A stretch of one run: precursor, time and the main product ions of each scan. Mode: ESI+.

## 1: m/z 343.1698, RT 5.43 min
40-100%: 238.0535, 270.0829, 326.1401, 327.1470 | 10-40%: 133.9272, 173.9561, 174.9566, 193.1205, 210.0642, 241.0127, 263.0987, 295.8224, 326.2121, 334.1628

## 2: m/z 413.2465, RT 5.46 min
40-100%: 413.2455 | 0-10%: 101.0626, 126.9965, 139.1132, 145.0067, 184.0714, 289.1402, 313.1849, 325.2778, 352.1640, 389.2048, 389.2801, 393.1917, 396.2290

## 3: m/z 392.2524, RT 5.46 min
40-100%: 283.1545, 392.2539 | 10-40%: 125.1017, 184.0709, 208.1013, 212.9904, 224.1340, 308.1956, 311.1712, 326.8402, 329.1700, 347.1439, 374.1344, 374.2365

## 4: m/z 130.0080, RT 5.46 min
40-100%: 88.9818, 130.0072 | 10-40%: 86.0194, 88.9502, 126.9725

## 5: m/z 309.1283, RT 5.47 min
40-100%: 263.1004, 268.0990, 286.1085 | 10-40%: 100.9682, 131.0018, 166.8729, 180.0679, 208.0990, 227.0612, 245.0881, 268.2780, 281.1040, 287.1136, 309.1292

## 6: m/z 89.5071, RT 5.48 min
40-100%: 77.9983, 87.0053 | 10-40%: 82.9975

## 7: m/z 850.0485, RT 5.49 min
40-100%: 808.0124 | 10-40%: 124.9956, 312.9258, 330.7694, 523.9575, 538.4474, 557.5726, 673.0179, 675.9810, 749.8701, 786.8450, 808.2101, 808.9910, 850.0435

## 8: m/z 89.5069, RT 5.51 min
40-100%: 77.9984, 87.0029 | 10-40%: 77.0007, 89.5040

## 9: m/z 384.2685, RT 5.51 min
40-100%: 384.2674 | 10-40%: 87.0809, 117.0928, 175.9431, 219.0956, 235.1082, 247.2342, 286.1578, 313.2015, 331.7601, 361.0212, 368.2571, 368.3252, 378.8865

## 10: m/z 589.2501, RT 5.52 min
40-100%: 331.0226, 499.2089 | 10-40%: 311.0154, 312.0134, 333.0163, 500.2095, 589.2468 | 0-10%: 113.9632, 287.0347, 313.0190, 327.2252, 501.2129, 558.5592, 572.2424

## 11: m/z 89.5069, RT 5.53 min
40-100%: 87.0038 | 10-40%: 82.9985 | 0-10%: 89.5034

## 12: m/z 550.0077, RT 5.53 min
40-100%: 115.9589, 526.9966 | 10-40%: 211.1013, 229.9175, 433.9396, 527.4822, 538.4985 | 0-10%: 116.9630, 123.1158, 154.9926, 340.9153, 418.0988, 453.9535, 529.1738

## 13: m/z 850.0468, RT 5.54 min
40-100%: 807.9942 | 10-40%: 302.8243, 370.9867, 375.1512, 636.9310, 661.0558, 675.9677, 676.0095, 708.8911, 781.6526, 794.9135, 809.0165, 850.0447 | 0-10%: 388.9995

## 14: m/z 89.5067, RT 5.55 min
40-100%: 87.0031 | 10-40%: 77.9801, 82.9963 | 0-10%: 78.4981, 89.5054

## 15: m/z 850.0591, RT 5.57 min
40-100%: 808.0018 | 10-40%: 177.0480, 449.1720, 583.9702, 631.9326, 656.9733, 675.9808, 722.8456, 808.0615, 808.9863, 834.2411 | 0-10%: 248.0105, 273.0692, 534.5836

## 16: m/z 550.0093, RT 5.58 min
40-100%: 526.9938 | 10-40%: 115.9612, 517.9846, 527.4964, 538.4993 | 0-10%: 229.9236, 368.1694, 433.9514, 436.9323, 470.9893, 483.0456, 484.8865, 526.5007, 545.9494

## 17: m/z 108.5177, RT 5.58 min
40-100%: 86.0066, 87.0056, 90.9026, 95.0140, 98.0111 | 10-40%: 99.0060

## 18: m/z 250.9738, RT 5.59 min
40-100%: 115.9593, 133.9814, 156.9846, 167.1323, 193.9573, 207.1142, 208.9574, 209.0094, 209.9855, 217.1563, 219.1352, 227.9469, 241.8421, 249.1823

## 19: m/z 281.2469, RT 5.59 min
40-100%: 95.0892, 105.0328, 125.0972, 131.9306, 151.1089, 188.8756, 200.8008, 216.9654, 221.1929, 224.2056, 239.2379, 240.2711, 263.1483, 263.2305

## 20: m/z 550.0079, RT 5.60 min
40-100%: 115.9601, 526.9968 | 10-40%: 133.0847, 166.9393, 273.9219, 352.8648, 487.7113, 509.4861, 527.4919, 538.4966, 539.0025, 540.4976, 547.7914, 550.0114

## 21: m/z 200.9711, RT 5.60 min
40-100%: 103.9493, 112.9571, 115.9800, 137.9629, 156.9978, 158.9518, 159.9507, 159.9667, 160.9671, 176.9698, 177.9782, 178.9778, 182.9619, 187.9545

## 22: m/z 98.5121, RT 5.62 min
40-100%: 77.9978, 87.0028, 96.0078 | 10-40%: 87.0210, 90.0100

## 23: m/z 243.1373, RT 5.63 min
40-100%: 243.1343 | 10-40%: 115.9777, 155.9827, 215.0244, 238.9588 | 0-10%: 220.0037

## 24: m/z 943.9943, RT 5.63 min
40-100%: 943.9886 | 10-40%: 180.9898, 283.1504, 428.6952, 592.2100, 604.9312, 675.8218, 703.9835, 747.3543, 805.2245 | 0-10%: 224.1347, 510.6148, 752.0056, 785.9463

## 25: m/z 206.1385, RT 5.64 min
40-100%: 206.1408 | 10-40%: 102.0567, 186.9622, 188.0196 | 0-10%: 117.0362

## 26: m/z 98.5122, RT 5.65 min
40-100%: 77.9965, 86.9898, 87.0082, 90.0077

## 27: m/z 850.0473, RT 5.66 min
40-100%: 808.0009, 850.0406 | 10-40%: 233.9496, 400.9353, 666.8442, 675.9949, 809.0016, 809.0405 | 0-10%: 339.9417, 516.0656, 563.9685, 652.3459, 656.5135, 759.2789

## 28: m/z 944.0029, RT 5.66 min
40-100%: 943.9919 | 10-40%: 199.0259, 293.9012, 322.8770, 406.7251, 525.0233, 538.6888, 602.9607, 652.6326, 655.3879, 661.7526, 705.9861, 851.3793, 875.9825

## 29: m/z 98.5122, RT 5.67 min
40-100%: 78.9974, 87.0013, 90.9538 | 10-40%: 90.9919

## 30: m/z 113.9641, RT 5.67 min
40-100%: 113.9640 | 0-10%: 90.9457, 108.9600

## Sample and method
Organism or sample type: Homo sapiens
Mass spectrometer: maXis
Study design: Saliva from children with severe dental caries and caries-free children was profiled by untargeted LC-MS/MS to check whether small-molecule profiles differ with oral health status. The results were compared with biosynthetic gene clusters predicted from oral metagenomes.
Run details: method: C18 reverse phase, ESI positive, maXis; extract: methanol-water (4:1); clinical group: severe dental caries; dentition stage: Primary; material: saliva
Data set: Children Saliva
